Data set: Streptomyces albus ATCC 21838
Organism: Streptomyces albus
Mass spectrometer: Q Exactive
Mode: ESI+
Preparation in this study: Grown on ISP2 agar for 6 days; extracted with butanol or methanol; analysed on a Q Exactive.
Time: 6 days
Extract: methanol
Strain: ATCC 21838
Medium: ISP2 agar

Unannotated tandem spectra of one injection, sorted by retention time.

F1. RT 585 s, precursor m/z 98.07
tall, over 40%:
98.0718
medium, 10 to 40%:
81.0453

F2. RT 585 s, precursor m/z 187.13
tall, over 40%:
88.0219; 116.9518; 117.9596; 118.9673; 187.1265
medium, 10 to 40%:
119.9753; 134.9623; 145.9543; 163.9652
short, up to 10%:
83.0860; 100.9575; 123.0011; 131.8867; 141.9829; 159.0064; 161.0218

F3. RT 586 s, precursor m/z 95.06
tall, over 40%:
95.0608
short, up to 10%:
93.0702

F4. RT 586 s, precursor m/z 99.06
tall, over 40%:
82.0657
medium, 10 to 40%:
81.0704
short, up to 10%:
88.0048; 97.0100

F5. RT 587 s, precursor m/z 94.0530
tall, over 40%:
94.0533
medium, 10 to 40%:
80.8801

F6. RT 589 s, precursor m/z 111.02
tall, over 40%:
88.0048
medium, 10 to 40%:
97.0100
short, up to 10%:
83.0610; 94.0655; 96.0560; 96.0688; 111.0195

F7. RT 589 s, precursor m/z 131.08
tall, over 40%:
88.0048
medium, 10 to 40%:
85.0767; 89.9405; 97.0100; 115.9644
short, up to 10%:
87.0044; 98.0475; 107.9508; 116.9721; 121.9663

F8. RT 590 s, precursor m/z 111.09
tall, over 40%:
111.0919
medium, 10 to 40%:
88.0047
short, up to 10%:
83.0607; 84.0813; 93.0702; 94.0656; 96.0560; 96.0687; 97.0100

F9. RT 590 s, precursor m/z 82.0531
tall, over 40%:
82.0486; 82.0532; 82.0657
medium, 10 to 40%:
81.0455

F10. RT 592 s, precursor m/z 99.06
tall, over 40%:
82.0657
medium, 10 to 40%:
81.0704
short, up to 10%:
88.0047

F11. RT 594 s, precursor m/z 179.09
tall, over 40%:
137.0821
medium, 10 to 40%:
95.0608; 179.0926
short, up to 10%:
97.0400; 110.0715; 120.0559; 136.0871; 138.0665; 138.1024; 161.0823; 162.1028

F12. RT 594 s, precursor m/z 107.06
tall, over 40%:
107.0606
medium, 10 to 40%:
80.0501; 91.0547
short, up to 10%:
95.0497; 105.0703

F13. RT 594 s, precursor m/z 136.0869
tall, over 40%:
136.0869
medium, 10 to 40%:
95.0609; 96.0688; 109.0764
short, up to 10%:
81.0453; 83.0609; 91.0546; 93.0702; 94.0657; 107.0608; 109.0111; 119.0606; 121.1013

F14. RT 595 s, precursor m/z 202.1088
tall, over 40%:
161.0822
medium, 10 to 40%:
179.0925; 202.1083
short, up to 10%:
93.0453; 95.0612; 114.9564; 118.8468; 119.0606; 120.0559; 175.0987; 178.9592; 180.0650

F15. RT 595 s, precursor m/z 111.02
tall, over 40%:
88.0048
medium, 10 to 40%:
94.0656; 97.0099
short, up to 10%:
83.0608; 84.0813; 96.0561; 96.0685; 111.0196

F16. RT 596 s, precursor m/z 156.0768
tall, over 40%:
98.0478; 110.0716; 139.0740
medium, 10 to 40%:
114.0664
short, up to 10%:
97.0765; 97.1336; 98.0965; 115.0505; 129.9036; 156.0775

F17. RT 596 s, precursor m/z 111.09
tall, over 40%:
111.0919
medium, 10 to 40%:
88.0047; 97.0099
short, up to 10%:
83.0609; 84.0813; 94.0654; 96.0561; 96.0686

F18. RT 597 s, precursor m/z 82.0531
tall, over 40%:
82.0531
short, up to 10%:
80.0577

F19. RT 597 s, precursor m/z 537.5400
tall, over 40%:
282.2787
medium, 10 to 40%:
281.2949; 299.3052

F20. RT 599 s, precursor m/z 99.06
tall, over 40%:
82.0657
medium, 10 to 40%:
81.0704
short, up to 10%:
88.0049; 97.0099

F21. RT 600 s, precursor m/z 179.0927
tall, over 40%:
137.0821
medium, 10 to 40%:
95.0608; 179.0927
short, up to 10%:
96.0560; 97.0401; 110.0717; 120.0559; 138.1028; 161.0823; 162.1028

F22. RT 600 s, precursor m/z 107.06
tall, over 40%:
107.0606
medium, 10 to 40%:
80.0501; 91.0549; 105.0701

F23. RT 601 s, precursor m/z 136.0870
tall, over 40%:
136.0869
medium, 10 to 40%:
95.0609; 96.0686; 109.0764
short, up to 10%:
83.0608; 91.0546; 92.1098; 93.0454; 94.0654; 99.9810; 107.0605; 119.0606; 121.1011

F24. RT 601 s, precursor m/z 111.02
tall, over 40%:
88.0047
medium, 10 to 40%:
97.0099
short, up to 10%:
82.0657; 83.0608; 84.0813; 93.0703; 94.0655; 96.0561; 96.0686; 111.0189

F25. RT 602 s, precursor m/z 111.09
tall, over 40%:
111.0920
medium, 10 to 40%:
88.0048
short, up to 10%:
83.0609; 84.0816; 94.0656; 96.0560; 96.0687; 97.0100

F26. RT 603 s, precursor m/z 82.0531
tall, over 40%:
82.0486; 82.0532; 82.0657
medium, 10 to 40%:
81.0453

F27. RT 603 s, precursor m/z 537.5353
tall, over 40%:
282.2790
medium, 10 to 40%:
281.2950; 299.3055

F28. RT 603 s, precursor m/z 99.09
tall, over 40%:
82.0657
medium, 10 to 40%:
81.0705; 99.0921
short, up to 10%:
88.0048; 97.0099

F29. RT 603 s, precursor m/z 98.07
tall, over 40%:
98.0718
medium, 10 to 40%:
81.0454
short, up to 10%:
87.0047

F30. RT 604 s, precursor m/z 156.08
tall, over 40%:
98.0479; 110.0716; 139.0740
medium, 10 to 40%:
114.0662; 156.0781
short, up to 10%:
97.0404; 97.0762; 153.9760
